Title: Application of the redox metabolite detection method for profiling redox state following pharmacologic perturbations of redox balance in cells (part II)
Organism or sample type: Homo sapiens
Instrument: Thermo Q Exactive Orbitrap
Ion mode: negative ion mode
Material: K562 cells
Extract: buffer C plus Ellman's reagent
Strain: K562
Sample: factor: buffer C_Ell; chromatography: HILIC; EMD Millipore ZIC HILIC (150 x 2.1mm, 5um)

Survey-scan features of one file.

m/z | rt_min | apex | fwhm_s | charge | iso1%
116.072 | 6.92 | 1.3e7 | 13 | 1 | 5
94.981 | 6.96 | 1.4e6 | 11 | - | -
151.026 | 7.00 | 4.9e6 | 13 | 1 | 5
129.019 | 7.10 | 9.6e6 | 46 | - | -
166.055 | 7.10 | 1.1e6 | 9 | 1 | 6
333.019 | 7.12 | 2.8e6 | 16 | 1 | 15
242.028 | 7.14 | 1.1e6 | 15 | 1 | 13
115.059 | 7.18 | 1.5e6 | 9 | - | -
142.999 | 7.21 | 1.2e6 | 9 | - | -
114.056 | 7.25 | 2.7e7 | 13 | - | -
94.981 | 7.25 | 1.4e6 | 11 | - | -
89.024 | 7.28 | 2.5e6 | 50 | - | -
151.061 | 7.39 | 2.8e6 | 15 | 1 | 6
348.964 | 7.39 | 1.4e6 | 14 | 1 | 12
180.067 | 7.43 | 2.1e7 | 13 | 1 | 10
173.009 | 7.43 | 2.7e6 | 59 | - | -
261.062 | 7.43 | 2.6e6 | 15 | 1 | 11
142.999 | 7.43 | 1.5e6 | 39 | 1 | 5
94.981 | 7.43 | 1.5e6 | 15 | - | -
383.123 | 7.43 | 1.5e6 | 11 | 1 | 17
202.049 | 7.43 | 1.2e6 | 17 | 1 | 11
190.094 | 7.43 | 1.1e6 | 15 | - | -
121.030 | 7.46 | 1.4e6 | 41 | - | -
128.035 | 7.46 | 1.2e6 | 13 | - | -
105.019 | 7.50 | 7.0e6 | 13 | 1 | 3
149.046 | 7.54 | 1.1e6 | 13 | - | -
128.035 | 7.72 | 1.4e6 | 20 | - | -
226.997 | 7.83 | 1.1e6 | 20 | - | -
367.106 | 7.86 | 3.1e6 | 13 | 1 | 12
94.981 | 7.86 | 1.5e6 | 24 | - | -
165.020 | 7.90 | 6.9e6 | 50 | 1 | 9
89.024 | 7.90 | 3.3e6 | 17 | - | -
121.030 | 7.90 | 2.7e6 | 37 | 1 | 7
190.036 | 7.90 | 1.8e6 | 33 | 1 | 7
71.014 | 7.90 | 1.6e6 | 13 | 1 | 4
179.056 | 7.90 | 1.3e6 | 20 | 1 | 6
113.024 | 7.90 | 1.3e6 | 17 | 1 | 6
130.015 | 7.90 | 1.2e6 | 15 | - | -
323.080 | 7.94 | 1.6e6 | 13 | - | -
128.035 | 7.97 | 1.2e6 | 15 | - | -
327.057 | 8.01 | 4.5e6 | 13 | 1 | 12
287.052 | 8.01 | 2.5e6 | 14 | 1 | 12
94.981 | 8.08 | 1.5e6 | 37 | - | -
167.021 | 8.12 | 8.0e6 | 13 | 1 | 5
219.176 | 8.12 | 1.5e6 | 225 | - | -
335.050 | 8.12 | 1.1e6 | 8 | 1 | 12
355.052 | 8.15 | 3.0e6 | 15 | 1 | 13
331.054 | 8.15 | 2.3e6 | 8 | 1 | 11
163.025 | 8.19 | 3.1e7 | 15 | 1 | 6
103.004 | 8.19 | 7.7e6 | 15 | 1 | 3
129.019 | 8.19 | 4.3e6 | 13 | - | -
89.024 | 8.22 | 1.9e6 | 13 | - | -
353.090 | 8.22 | 1.3e6 | 11 | 1 | 12
485.020 | 8.22 | 1.3e6 | 8 | 1 | 18
307.048 | 8.24 | 2.1e6 | 10 | 1 | 10
245.043 | 8.24 | 1.5e6 | 12 | 1 | 8
135.030 | 8.26 | 4.5e7 | 15 | 1 | 4
181.072 | 8.26 | 1.2e7 | 13 | 1 | 7
279.053 | 8.26 | 4.1e6 | 9 | 1 | 9
325.095 | 8.26 | 2.3e6 | 11 | 1 | 12
91.022 | 8.26 | 1.0e6 | 22 | - | -
278.057 | 8.26 | 1.0e6 | 9 | 1 | 10
106.996 | 8.30 | 2.6e6 | 15 | 1 | 7
656.974 | 8.30 | 2.5e6 | 14 | - | -
316.991 | 8.33 | 8.5e7 | 15 | 1 | 10
197.987 | 8.33 | 6.5e7 | 17 | 1 | 8
153.997 | 8.33 | 9.3e6 | 17 | 1 | 7
634.992 | 8.33 | 7.9e6 | 12 | 1 | 24
320.998 | 8.33 | 1.5e6 | 15 | 1 | 8
229.959 | 8.33 | 1.3e6 | 14 | 1 | 7
142.999 | 8.33 | 1.2e6 | 9 | - | -
184.961 | 8.33 | 1.1e6 | 15 | 1 | 9
270.946 | 8.37 | 2.6e6 | 12 | 1 | 8
185.969 | 8.37 | 2.5e6 | 15 | - | -
338.973 | 8.37 | 1.9e6 | 20 | 1 | 11
98.967 | 8.37 | 1.5e6 | 9 | - | -
117.019 | 8.37 | 1.4e6 | 17 | - | -
121.030 | 8.40 | 1.3e6 | 11 | - | -
129.019 | 8.44 | 7.8e6 | 11 | - | -
115.004 | 8.44 | 2.2e6 | 6 | - | -
189.004 | 8.44 | 1.6e6 | 32 | - | -
145.014 | 8.51 | 1.4e8 | 13 | 1 | 6
142.999 | 8.51 | 1.1e7 | 17 | 1 | 5
115.004 | 8.51 | 4.3e6 | 9 | 1 | 5
111.009 | 8.51 | 4.1e6 | 9 | 1 | 6
217.048 | 8.51 | 3.5e6 | 17 | 1 | 7
180.991 | 8.51 | 1.4e6 | 13 | - | -
226.997 | 8.53 | 9.4e7 | 16 | 1 | 7
173.009 | 8.55 | 1.2e7 | 19 | 1 | 7
96.970 | 8.55 | 8.5e6 | 19 | - | -
99.009 | 8.55 | 7.7e6 | 17 | 1 | 6
208.986 | 8.55 | 6.9e6 | 21 | 1 | 7
190.036 | 8.55 | 4.9e6 | 13 | 1 | 9
89.024 | 8.55 | 4.1e6 | 15 | - | -
226.013 | 8.55 | 2.9e6 | 18 | 1 | 9
98.967 | 8.55 | 2.9e6 | 13 | - | -
71.014 | 8.55 | 2.4e6 | 15 | - | -
112.988 | 8.55 | 2.3e6 | 17 | - | -
92.928 | 8.55 | 1.7e6 | 13 | - | -
290.088 | 8.55 | 1.5e6 | 9 | 1 | 11
275.054 | 8.55 | 1.3e6 | 10 | 1 | 8
215.033 | 8.58 | 1.5e8 | 11 | 1 | 7
117.019 | 8.58 | 2.2e6 | 17 | - | -
85.030 | 8.58 | 2.1e6 | 45 | - | -
244.023 | 8.58 | 1.2e6 | 9 | - | -
128.035 | 8.62 | 2.2e6 | 15 | - | -
367.106 | 8.65 | 3.4e6 | 28 | 1 | 17
87.009 | 8.65 | 2.7e6 | 24 | - | -
308.099 | 8.65 | 2.5e6 | 14 | 1 | 14
118.051 | 8.69 | 5.2e6 | 13 | 1 | 5
88.040 | 8.73 | 6.8e6 | 6 | - | -
292.073 | 8.73 | 4.0e6 | 12 | 1 | 9
242.080 | 8.73 | 3.2e6 | 13 | 1 | 7
154.062 | 8.76 | 8.2e6 | 21 | 1 | 7
318.096 | 8.76 | 7.2e6 | 11 | 1 | 10
89.024 | 8.76 | 5.1e6 | 15 | - | -
256.096 | 8.76 | 2.0e6 | 11 | 1 | 9
197.022 | 8.76 | 1.6e6 | 13 | 1 | 6
171.007 | 8.80 | 9.0e6 | 13 | 1 | 4
387.166 | 8.80 | 3.9e6 | 9 | 1 | 12
128.035 | 8.80 | 2.2e6 | 13 | - | -
130.051 | 8.83 | 1.8e7 | 13 | 1 | 5
88.040 | 8.83 | 1.7e7 | 13 | 1 | 3
195.051 | 8.83 | 1.2e7 | 13 | 1 | 6
130.062 | 8.83 | 1.2e7 | 13 | 1 | 4
310.126 | 8.83 | 4.8e6 | 13 | 1 | 12
112.052 | 8.83 | 1.1e6 | 26 | - | -
310.115 | 8.85 | 1.6e6 | 12 | 1 | 15
165.041 | 8.87 | 2.5e7 | 15 | 1 | 6
121.030 | 8.87 | 4.0e6 | 32 | - | -
71.014 | 8.87 | 3.6e6 | 9 | - | -
101.024 | 8.87 | 2.3e6 | 26 | - | -
89.024 | 8.91 | 6.0e6 | 6 | - | -
353.090 | 8.91 | 2.8e6 | 12 | 1 | 13
87.009 | 8.91 | 2.8e6 | 11 | - | -
168.013 | 8.91 | 1.4e6 | 17 | - | -
139.985 | 8.98 | 4.1e7 | 15 | 1 | 2
129.019 | 8.98 | 1.1e7 | 13 | - | -
99.009 | 8.98 | 2.6e6 | 13 | - | -
168.043 | 8.98 | 2.5e6 | 6 | 1 | 10
147.030 | 9.01 | 9.8e6 | 21 | 1 | 5
89.024 | 9.01 | 7.8e6 | 11 | 1 | 4
71.014 | 9.01 | 5.2e6 | 13 | 1 | 4
113.024 | 9.01 | 4.6e6 | 26 | 1 | 6
179.056 | 9.01 | 4.0e6 | 26 | 1 | 8
87.009 | 9.01 | 3.8e6 | 6 | 1 | 4
295.043 | 9.01 | 2.7e6 | 13 | - | -
206.031 | 9.01 | 2.5e6 | 45 | - | -
472.064 | 9.01 | 2.0e6 | 11 | 1 | 18
117.019 | 9.01 | 1.7e6 | 15 | - | -
161.046 | 9.01 | 1.5e6 | 28 | - | -
353.054 | 9.01 | 1.3e6 | 14 | 1 | 13
143.035 | 9.01 | 1.2e6 | 28 | 1 | 8
348.107 | 9.03 | 2.1e6 | 9 | 1 | 12
346.056 | 9.05 | 3.5e6 | 10 | 1 | 10
101.024 | 9.05 | 3.2e6 | 11 | 1 | 5
94.981 | 9.05 | 1.5e6 | 81 | - | -
119.035 | 9.05 | 1.4e6 | 30 | - | -
331.072 | 9.08 | 4.7e7 | 16 | 1 | 11
272.089 | 9.08 | 3.6e6 | 14 | 1 | 11
325.126 | 9.08 | 2.7e6 | 6 | 1 | 11
191.020 | 9.12 | 1.5e7 | 30 | 1 | 7
165.020 | 9.12 | 1.1e7 | 36 | - | -
115.004 | 9.12 | 1.6e6 | 6 | - | -
174.017 | 9.12 | 1.4e6 | 6 | - | -
662.104 | 9.14 | 9.0e6 | 10 | 1 | 25
540.054 | 9.14 | 5.1e6 | 12 | 1 | 18
145.062 | 9.16 | 8.4e7 | 11 | 1 | 6
189.004 | 9.16 | 1.7e6 | 30 | 1 | 10
108.013 | 9.16 | 1.3e6 | 13 | - | -
368.056 | 9.16 | 1.1e6 | 12 | 1 | 26
195.051 | 9.19 | 2.4e7 | 13 | 1 | 6
127.051 | 9.19 | 6.0e6 | 11 | 1 | 8
371.084 | 9.19 | 4.0e6 | 11 | 1 | 13
379.070 | 9.19 | 1.4e6 | 42 | 1 | 23
787.122 | 9.19 | 1.1e6 | 13 | - | -
838.140 | 9.23 | 1.7e6 | 11 | 1 | 30
124.007 | 9.26 | 9.4e7 | 11 | 1 | 2
456.087 | 9.26 | 3.9e6 | 27 | 1 | 15
365.037 | 9.26 | 1.3e6 | 16 | - | -
249.022 | 9.30 | 3.5e6 | 11 | 1 | 1
174.999 | 9.30 | 3.1e6 | 13 | - | -
175.049 | 9.30 | 1.8e6 | 6 | - | -
271.004 | 9.30 | 1.6e6 | 19 | 1 | 2
499.052 | 9.30 | 1.3e6 | 12 | 1 | 7
300.040 | 9.32 | 3.7e7 | 12 | 1 | 9
352.061 | 9.33 | 1.5e7 | 17 | 1 | 27
131.046 | 9.33 | 8.9e6 | 13 | - | -
175.013 | 9.33 | 5.3e6 | 17 | - | -
322.022 | 9.33 | 2.0e6 | 18 | - | -
175.007 | 9.33 | 1.9e6 | 13 | - | -
101.024 | 9.33 | 1.7e6 | 15 | - | -
113.036 | 9.33 | 1.5e6 | 11 | - | -
175.025 | 9.37 | 3.2e9 | 19 | 1 | 7
115.004 | 9.37 | 8.6e7 | 19 | 1 | 5
87.009 | 9.37 | 1.1e7 | 19 | - | -
174.017 | 9.37 | 7.7e6 | 26 | - | -
175.341 | 9.37 | 1.1e6 | 17 | - | -
157.014 | 9.37 | 1.1e6 | 19 | - | -
351.058 | 9.41 | 1.0e8 | 18 | - | -
